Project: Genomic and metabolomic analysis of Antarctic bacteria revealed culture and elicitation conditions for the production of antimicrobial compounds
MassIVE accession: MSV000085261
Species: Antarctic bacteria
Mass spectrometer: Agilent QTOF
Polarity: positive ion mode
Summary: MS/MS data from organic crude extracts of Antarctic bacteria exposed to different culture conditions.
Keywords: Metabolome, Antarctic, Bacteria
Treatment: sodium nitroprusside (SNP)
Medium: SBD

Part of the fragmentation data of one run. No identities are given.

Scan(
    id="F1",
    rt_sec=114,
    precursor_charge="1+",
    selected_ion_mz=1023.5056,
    mz=[160.033, 225.113, 361.186, 405.206, 430.238, 439.219, 494.279, 536.248, 575.313, 587.256, 613.296, 649.327, 650.328, 659.290, 699.300, 762.344, 782.317, 812.384, 813.385, 910.428, 911.437, 912.431, 979.552, 1023.515],
    intensity=[1, 1, 1, 1, 1, 1, 1, 1, 1, 1, 1, 1, 1, 1, 2, 1, 1, 1, 1, 4, 2, 1, 1, 100]
)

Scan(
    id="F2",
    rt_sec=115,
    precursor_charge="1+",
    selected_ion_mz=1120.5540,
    mz=[105.141, 348.185, 566.263, 720.283, 807.344, 842.414, 876.326, 877.848, 900.449, 905.364, 926.270, 1002.414, 1113.797, 1114.478, 1120.562],
    intensity=[5, 8, 3, 6, 7, 4, 8, 7, 11, 3, 3, 2, 4, 2, 100]
)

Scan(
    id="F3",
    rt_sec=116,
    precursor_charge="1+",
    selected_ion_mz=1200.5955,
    mz=[1149.013, 1200.609],
    intensity=[1, 100]
)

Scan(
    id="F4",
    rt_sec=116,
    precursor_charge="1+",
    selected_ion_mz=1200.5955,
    mz=[118.909, 1102.531, 1172.578, 1200.611],
    intensity=[1, 1, 1, 100]
)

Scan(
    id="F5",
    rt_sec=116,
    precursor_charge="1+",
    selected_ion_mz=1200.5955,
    mz=[499.248, 1172.597, 1172.649, 1173.622, 1200.608],
    intensity=[1, 1, 1, 1, 100]
)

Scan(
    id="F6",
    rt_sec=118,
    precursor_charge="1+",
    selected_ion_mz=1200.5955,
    mz=[355.682, 591.009, 632.325, 1194.071, 1200.609],
    intensity=[1, 1, 1, 1, 100]
)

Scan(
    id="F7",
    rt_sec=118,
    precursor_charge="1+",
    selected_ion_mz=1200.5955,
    mz=[249.163, 910.475, 912.475, 1172.621, 1200.610],
    intensity=[1, 1, 1, 1, 100]
)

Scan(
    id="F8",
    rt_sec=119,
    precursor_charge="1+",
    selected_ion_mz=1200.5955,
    mz=[399.216, 443.227, 1113.363, 1200.613],
    intensity=[1, 1, 1, 100]
)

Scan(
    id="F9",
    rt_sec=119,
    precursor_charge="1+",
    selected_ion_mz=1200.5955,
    mz=[597.524, 722.068, 983.486, 1200.610],
    intensity=[1, 1, 1, 100]
)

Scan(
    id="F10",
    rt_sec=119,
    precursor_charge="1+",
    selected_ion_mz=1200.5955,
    mz=[120.102, 159.089, 324.124, 624.296, 805.186, 928.484, 968.525, 1170.643, 1172.589, 1184.593, 1200.609],
    intensity=[1, 1, 1, 1, 1, 1, 1, 1, 1, 1, 100]
)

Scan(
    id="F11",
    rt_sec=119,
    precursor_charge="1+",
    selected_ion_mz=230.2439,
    mz=[62.061, 72.090, 212.148],
    intensity=[66, 100, 14]
)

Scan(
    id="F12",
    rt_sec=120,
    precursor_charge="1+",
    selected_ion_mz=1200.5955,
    mz=[384.166, 694.326, 1172.615, 1194.107, 1200.611],
    intensity=[1, 1, 1, 1, 100]
)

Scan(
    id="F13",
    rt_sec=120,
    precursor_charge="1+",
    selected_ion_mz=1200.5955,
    mz=[140.060, 401.210, 603.318, 656.028, 664.334, 666.308, 765.437, 784.372, 906.541, 969.147, 1172.585, 1172.638, 1174.627, 1200.607],
    intensity=[1, 1, 1, 1, 1, 1, 1, 1, 1, 1, 1, 1, 1, 100]
)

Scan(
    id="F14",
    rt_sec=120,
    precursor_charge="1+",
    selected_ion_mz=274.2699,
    mz=[58.064, 99.081, 109.060, 125.094, 133.061, 137.096, 140.147, 163.032, 163.108, 165.134, 173.132, 177.161, 181.006, 189.116, 191.140, 192.022, 214.087, 219.069, 229.194, 231.213, 247.092, 249.109, 249.203, 250.155, 256.059, 256.254, 257.261, 274.274],
    intensity=[2, 1, 3, 6, 2, 1, 2, 3, 6, 1, 3, 2, 5, 3, 4, 3, 2, 4, 4, 1, 4, 1, 3, 1, 2, 6, 1, 100]
)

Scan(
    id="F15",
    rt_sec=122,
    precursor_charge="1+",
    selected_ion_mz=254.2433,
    mz=[58.067, 86.061, 95.891, 120.078, 140.067, 166.157, 180.141, 181.126, 200.077, 215.067, 228.142, 254.246],
    intensity=[1, 8, 5, 2, 4, 4, 2, 7, 1, 2, 10, 100]
)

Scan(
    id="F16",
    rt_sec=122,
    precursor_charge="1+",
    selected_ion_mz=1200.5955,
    mz=[241.182, 684.087, 935.565, 1048.503, 1193.631, 1195.077, 1200.602],
    intensity=[1, 1, 3, 2, 1, 1, 100]
)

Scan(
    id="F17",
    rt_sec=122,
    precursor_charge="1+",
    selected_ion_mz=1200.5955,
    mz=[155.150, 214.137, 241.208, 564.342, 573.024, 633.369, 736.280, 808.410, 869.362, 910.342, 924.674, 962.453, 1193.748, 1198.091, 1200.605],
    intensity=[1, 2, 1, 1, 1, 2, 4, 2, 1, 1, 2, 2, 1, 1, 100]
)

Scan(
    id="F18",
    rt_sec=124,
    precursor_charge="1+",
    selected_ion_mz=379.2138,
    mz=[70.065, 126.972, 149.018, 153.051, 153.108, 154.081, 155.090, 161.066, 177.051, 181.113, 191.174, 207.150, 220.124, 220.163, 222.147, 227.117, 229.155, 248.056, 249.152, 253.149, 262.071, 266.136, 267.069, 267.140, 353.229, 363.167, 365.196, 379.220],
    intensity=[10, 7, 4, 5, 3, 13, 3, 4, 5, 4, 5, 9, 4, 7, 3, 3, 7, 3, 4, 3, 3, 60, 3, 8, 4, 3, 4, 100]
)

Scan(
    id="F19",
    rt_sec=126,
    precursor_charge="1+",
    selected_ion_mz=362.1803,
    mz=[137.019, 161.091, 230.110, 251.081, 261.936, 284.133, 316.190, 328.319, 347.184],
    intensity=[100, 80, 20, 53, 38, 30, 37, 24, 34]
)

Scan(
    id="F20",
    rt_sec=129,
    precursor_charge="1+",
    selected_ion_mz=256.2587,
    mz=[57.072, 62.060, 77.039, 83.083, 91.053, 97.070, 115.117, 117.086, 119.047, 140.065, 147.003, 190.080, 192.097, 201.053, 201.994, 210.144, 213.171, 256.261],
    intensity=[10, 4, 8, 3, 4, 1, 6, 5, 4, 9, 2, 2, 2, 8, 2, 4, 7, 100]
)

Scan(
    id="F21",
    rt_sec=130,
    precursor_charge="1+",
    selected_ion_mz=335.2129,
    mz=[157.121, 160.034, 213.945, 227.152, 263.201, 264.124, 268.002, 300.286, 309.224, 319.209, 321.257],
    intensity=[27, 59, 76, 100, 62, 40, 25, 33, 43, 78, 34]
)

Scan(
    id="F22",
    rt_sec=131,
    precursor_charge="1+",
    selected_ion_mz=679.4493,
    mz=[70.062, 110.060, 131.070, 140.073, 150.042, 183.114, 194.043, 223.065, 235.130, 304.160, 320.086, 335.223, 349.090, 354.221, 357.157, 359.217, 366.184, 393.212, 395.196, 405.135, 523.171, 548.187, 563.122, 565.286, 567.295, 602.478, 664.129, 665.396],
    intensity=[79, 29, 53, 48, 66, 40, 57, 62, 32, 100, 52, 50, 53, 31, 39, 43, 36, 47, 37, 67, 46, 66, 29, 50, 33, 41, 37, 39]
)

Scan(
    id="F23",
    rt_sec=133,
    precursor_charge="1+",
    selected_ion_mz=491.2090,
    mz=[72.081, 120.079, 123.090, 151.082, 169.089, 171.148, 199.144, 200.139, 219.077, 219.143, 247.144, 248.144, 257.128, 267.154, 273.202, 295.144, 305.364, 346.213, 347.207, 350.199, 358.161, 391.165, 392.164, 394.213, 435.151, 436.150, 437.160, 491.212],
    intensity=[21, 13, 9, 8, 4, 9, 33, 4, 20, 18, 48, 7, 4, 20, 4, 34, 3, 14, 6, 4, 11, 61, 21, 11, 100, 26, 4, 39]
)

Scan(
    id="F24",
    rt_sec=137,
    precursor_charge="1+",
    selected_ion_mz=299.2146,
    mz=[100.072, 281.032, 282.277, 283.277, 284.296, 299.217],
    intensity=[2, 1, 60, 32, 2, 100]
)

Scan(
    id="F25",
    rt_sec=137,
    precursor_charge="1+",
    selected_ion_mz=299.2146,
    mz=[67.052, 86.058, 88.077, 100.073, 101.076, 153.068, 218.122, 229.158, 240.277, 241.268, 282.277, 283.279, 284.286, 299.217],
    intensity=[14, 10, 3, 4, 3, 3, 7, 2, 6, 9, 79, 9, 8, 100]
)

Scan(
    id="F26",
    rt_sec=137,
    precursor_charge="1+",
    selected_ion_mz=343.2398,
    mz=[95.084, 110.066, 138.133, 327.280, 328.296, 343.243],
    intensity=[6, 4, 6, 13, 6, 100]
)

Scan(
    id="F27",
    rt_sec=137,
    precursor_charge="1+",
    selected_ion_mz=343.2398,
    mz=[71.081, 95.082, 107.024, 112.074, 116.054, 125.059, 147.083, 152.028, 165.163, 208.051, 209.143, 250.151, 273.213, 343.241],
    intensity=[2, 9, 8, 15, 10, 18, 4, 4, 11, 3, 15, 2, 4, 100]
)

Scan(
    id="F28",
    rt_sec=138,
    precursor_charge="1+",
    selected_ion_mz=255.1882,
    mz=[97.101, 109.099, 121.012, 125.128, 141.127, 229.151, 238.104, 253.249, 255.192],
    intensity=[17, 4, 11, 10, 8, 4, 6, 2, 100]
)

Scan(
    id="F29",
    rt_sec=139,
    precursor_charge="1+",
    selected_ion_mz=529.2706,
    mz=[89.058, 100.125, 120.079, 133.083, 221.131, 222.150, 256.264, 283.172, 300.214, 371.218, 478.075, 512.400, 529.276],
    intensity=[14, 4, 17, 9, 8, 5, 12, 11, 6, 4, 10, 26, 100]
)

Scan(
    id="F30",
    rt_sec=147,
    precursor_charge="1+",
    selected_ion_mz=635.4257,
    mz=[86.095, 87.041, 182.053, 217.092, 238.090, 240.268, 436.186, 444.319, 507.379, 566.224, 615.560, 635.427],
    intensity=[4, 2, 2, 13, 5, 3, 1, 2, 1, 3, 3, 100]
)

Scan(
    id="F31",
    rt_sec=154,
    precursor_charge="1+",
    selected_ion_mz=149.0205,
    mz=[65.038, 89.062, 94.034, 121.025, 122.033],
    intensity=[43, 80, 19, 100, 21]
)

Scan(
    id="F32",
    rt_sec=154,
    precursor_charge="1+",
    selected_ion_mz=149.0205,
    mz=[65.039, 66.040, 103.051],
    intensity=[100, 28, 10]
)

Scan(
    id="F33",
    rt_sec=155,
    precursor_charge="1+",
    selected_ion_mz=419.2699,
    mz=[133.084, 239.145, 240.156, 250.763, 301.112, 352.948, 393.308, 401.323, 419.273],
    intensity=[2, 8, 1, 1, 1, 4, 1, 2, 100]
)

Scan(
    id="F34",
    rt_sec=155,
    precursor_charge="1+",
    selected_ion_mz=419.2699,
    mz=[71.083, 85.098, 89.059, 113.130, 236.160, 239.144, 243.140, 245.197, 336.291, 385.301, 401.301, 419.274],
    intensity=[4, 6, 15, 3, 2, 5, 1, 1, 2, 5, 2, 100]
)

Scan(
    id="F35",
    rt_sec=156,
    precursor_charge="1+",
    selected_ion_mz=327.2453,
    mz=[83.090, 89.056, 133.089, 160.087, 223.245, 233.172, 294.277, 309.079, 309.784, 310.308, 311.304, 327.248],
    intensity=[1, 2, 1, 1, 1, 1, 1, 2, 2, 31, 4, 100]
)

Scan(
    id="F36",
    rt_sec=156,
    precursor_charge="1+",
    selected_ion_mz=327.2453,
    mz=[59.049, 85.050, 86.057, 100.073, 133.082, 199.172, 212.228, 283.315, 287.072, 309.877, 310.307, 311.312, 312.316, 327.249],
    intensity=[4, 3, 4, 3, 2, 1, 2, 2, 6, 2, 70, 15, 3, 100]
)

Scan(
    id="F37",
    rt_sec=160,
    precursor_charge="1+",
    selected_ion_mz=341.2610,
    mz=[88.075, 124.117, 200.864, 296.285],
    intensity=[90, 100, 86, 25]
)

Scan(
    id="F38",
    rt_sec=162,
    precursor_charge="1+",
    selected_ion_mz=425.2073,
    mz=[210.194, 253.868, 267.173, 310.310, 366.192, 425.212],
    intensity=[7, 3, 8, 6, 2, 100]
)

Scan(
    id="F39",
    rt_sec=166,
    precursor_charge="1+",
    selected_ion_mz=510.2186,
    mz=[91.060, 96.038, 179.085, 219.081, 255.229, 258.070, 265.073, 276.081, 288.153, 315.139, 453.469, 454.167, 510.216],
    intensity=[29, 27, 100, 9, 5, 20, 4, 29, 19, 8, 6, 24, 64]
)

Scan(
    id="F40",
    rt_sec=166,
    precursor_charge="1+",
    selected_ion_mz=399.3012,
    mz=[90.090, 97.104, 281.295, 282.161, 309.251],
    intensity=[38, 30, 46, 50, 100]
)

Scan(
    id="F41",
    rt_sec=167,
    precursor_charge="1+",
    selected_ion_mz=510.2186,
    mz=[258.077, 283.172, 510.223],
    intensity=[2, 1, 100]
)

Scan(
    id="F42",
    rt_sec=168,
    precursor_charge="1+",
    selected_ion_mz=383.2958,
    mz=[284.296, 358.968, 368.338, 380.987],
    intensity=[100, 100, 79, 65]
)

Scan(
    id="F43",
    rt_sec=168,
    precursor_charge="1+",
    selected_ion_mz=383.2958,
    mz=[59.047, 80.945, 111.076, 128.068, 129.086, 130.081, 156.136, 183.915, 190.107, 219.171, 223.171, 245.226, 252.206, 284.289, 293.139, 296.322, 297.164, 299.273, 309.219, 324.320, 325.317, 326.298, 332.314, 337.129, 365.230, 365.300, 366.150, 368.148],
    intensity=[20, 50, 18, 12, 28, 100, 22, 45, 42, 11, 24, 13, 63, 79, 50, 15, 25, 50, 10, 65, 16, 36, 33, 46, 38, 53, 39, 36]
)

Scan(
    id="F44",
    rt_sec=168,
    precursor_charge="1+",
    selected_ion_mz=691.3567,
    mz=[57.032, 89.059, 130.124, 133.082, 166.118, 170.064, 177.105, 182.069, 188.103, 195.061, 263.234, 276.145, 312.328, 344.247, 345.144, 367.269, 371.157, 373.232, 451.215, 550.479, 551.489, 551.515, 552.502, 583.372, 621.321, 652.419, 674.373, 691.365],
    intensity=[12, 19, 12, 13, 15, 15, 21, 9, 19, 9, 9, 25, 10, 18, 10, 9, 11, 8, 15, 19, 10, 15, 26, 7, 13, 8, 8, 100]
)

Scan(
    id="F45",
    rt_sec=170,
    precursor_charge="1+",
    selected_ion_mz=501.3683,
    mz=[58.067, 71.084, 119.084, 137.130, 158.071, 186.051, 211.167, 222.144, 223.111, 223.269, 225.149, 254.293, 261.096, 281.046, 284.272, 291.241, 324.119, 376.137, 377.284, 389.047, 401.858, 402.335, 404.413, 409.299, 466.289, 483.344, 484.316, 501.374],
    intensity=[9, 3, 3, 4, 3, 6, 5, 27, 5, 1, 4, 4, 1, 3, 3, 2, 1, 6, 1, 5, 3, 3, 7, 3, 3, 2, 2, 100]
)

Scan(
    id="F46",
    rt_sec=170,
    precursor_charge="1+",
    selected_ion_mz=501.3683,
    mz=[57.067, 70.067, 73.027, 83.082, 95.084, 107.047, 111.040, 119.084, 123.121, 143.044, 163.114, 194.116, 199.072, 222.143, 238.098, 240.173, 253.178, 269.068, 284.255, 288.741, 316.103, 320.305, 384.939, 405.247, 444.241, 456.300, 501.374],
    intensity=[10, 6, 3, 12, 26, 8, 5, 13, 9, 14, 7, 11, 4, 13, 10, 5, 6, 9, 4, 2, 6, 7, 3, 11, 8, 2, 100]
)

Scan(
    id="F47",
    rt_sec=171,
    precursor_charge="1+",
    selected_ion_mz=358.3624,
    mz=[70.067, 89.063, 102.094, 284.303, 358.367],
    intensity=[1, 1, 1, 1, 100]
)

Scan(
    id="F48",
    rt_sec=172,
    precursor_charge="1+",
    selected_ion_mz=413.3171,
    mz=[57.036, 69.069, 144.079, 245.152, 298.169, 326.968, 342.296, 369.144, 413.320],
    intensity=[5, 20, 5, 26, 8, 5, 8, 3, 100]
)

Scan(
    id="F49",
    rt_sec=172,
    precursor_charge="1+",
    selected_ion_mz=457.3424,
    mz=[73.027, 168.147, 219.174, 324.264, 381.304, 382.170, 383.293, 402.225, 414.256, 457.341],
    intensity=[5, 1, 4, 1, 8, 1, 4, 2, 4, 100]
)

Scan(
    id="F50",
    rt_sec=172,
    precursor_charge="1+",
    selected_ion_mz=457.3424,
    mz=[57.073, 70.072, 165.098, 171.002, 186.098, 231.140, 316.158, 378.326, 388.286, 419.267, 423.242, 457.337],
    intensity=[24, 16, 5, 10, 15, 27, 19, 11, 15, 22, 5, 100]
)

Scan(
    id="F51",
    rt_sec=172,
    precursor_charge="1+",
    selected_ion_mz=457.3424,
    mz=[55.051, 83.046, 219.171, 288.240, 290.098, 417.277, 442.149, 457.342],
    intensity=[24, 18, 17, 7, 27, 21, 13, 100]
)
